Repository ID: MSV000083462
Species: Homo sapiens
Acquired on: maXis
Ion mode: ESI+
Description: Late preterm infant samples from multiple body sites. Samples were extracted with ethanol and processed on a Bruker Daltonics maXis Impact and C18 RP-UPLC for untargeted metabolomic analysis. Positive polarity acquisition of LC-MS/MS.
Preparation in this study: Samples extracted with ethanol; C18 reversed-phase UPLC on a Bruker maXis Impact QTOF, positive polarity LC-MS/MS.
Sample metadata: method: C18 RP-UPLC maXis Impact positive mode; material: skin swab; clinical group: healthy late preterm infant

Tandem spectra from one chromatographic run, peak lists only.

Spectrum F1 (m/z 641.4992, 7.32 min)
strong (>30%): 89.063 133.089 177.115
medium (5-30%): 85.110 99.119 113.136 117.095 134.091 178.117 183.220 221.143 315.297 371.243 406.267 415.262 459.294 575.425 592.397 597.482 638.386 638.442 639.421 639.896 641.495
weak (<5%): 239.152

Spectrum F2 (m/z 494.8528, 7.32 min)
strong (>30%): 89.063 133.089 177.116 207.057 233.074 492.309
medium (5-30%): 85.103 102.070 144.081 166.097 205.097 289.160 318.206 333.198 459.320 472.306

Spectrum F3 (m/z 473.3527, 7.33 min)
strong (>30%): 473.356
weak (<5%): 73.028 89.063 102.073 133.090 177.119 207.062 251.089 277.103 289.168 318.214 450.294 450.790 470.305

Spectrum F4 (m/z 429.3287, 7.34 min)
strong (>30%): 429.329
weak (<5%): 80.058 89.062 105.037 133.090 149.062 177.114 189.049 196.092 207.061 233.076 251.087 277.107 337.170 406.270 407.070 427.292

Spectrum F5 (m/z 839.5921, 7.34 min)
strong (>30%): 839.591
weak (<5%): 133.089 177.116 835.639 837.584

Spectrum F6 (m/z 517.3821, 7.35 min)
strong (>30%): 517.385
weak (<5%): 89.063 133.089 333.192 514.827 515.338 515.371

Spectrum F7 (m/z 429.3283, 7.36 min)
strong (>30%): 429.330
weak (<5%): 89.064 133.088 135.122 177.118 181.044 205.093 207.058 240.114 251.087 274.188 277.098 321.132 337.182 362.250 371.176 406.277 411.378

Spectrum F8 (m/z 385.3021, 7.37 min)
strong (>30%): 385.302
medium (5-30%): 233.075
weak (<5%): 161.069 183.084 205.095 207.061 225.072 227.107 249.117 251.086 271.134 277.103 321.134 355.221 362.242 365.153

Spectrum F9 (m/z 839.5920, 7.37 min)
strong (>30%): 839.592
weak (<5%): 133.090 836.630

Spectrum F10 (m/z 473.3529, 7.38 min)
strong (>30%): 473.356
weak (<5%): 89.065 133.089 144.081 177.116 221.148 277.104 318.214 450.293 471.287 471.338

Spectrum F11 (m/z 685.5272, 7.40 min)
strong (>30%): 89.063 133.090 177.115
medium (5-30%): 71.089 85.104 111.120 113.136 117.095 127.151 134.092 178.117 183.215 221.145 227.242 271.269 309.196 325.207 337.111 355.286 503.327 619.448 682.426 682.460 683.456
weak (<5%): 90.065 125.135 131.071 161.119 369.272 371.240 636.415 682.929 683.925 685.527

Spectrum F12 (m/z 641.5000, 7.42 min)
strong (>30%): 325.206 337.113
medium (5-30%): 89.062 133.089 177.117 326.211 338.116
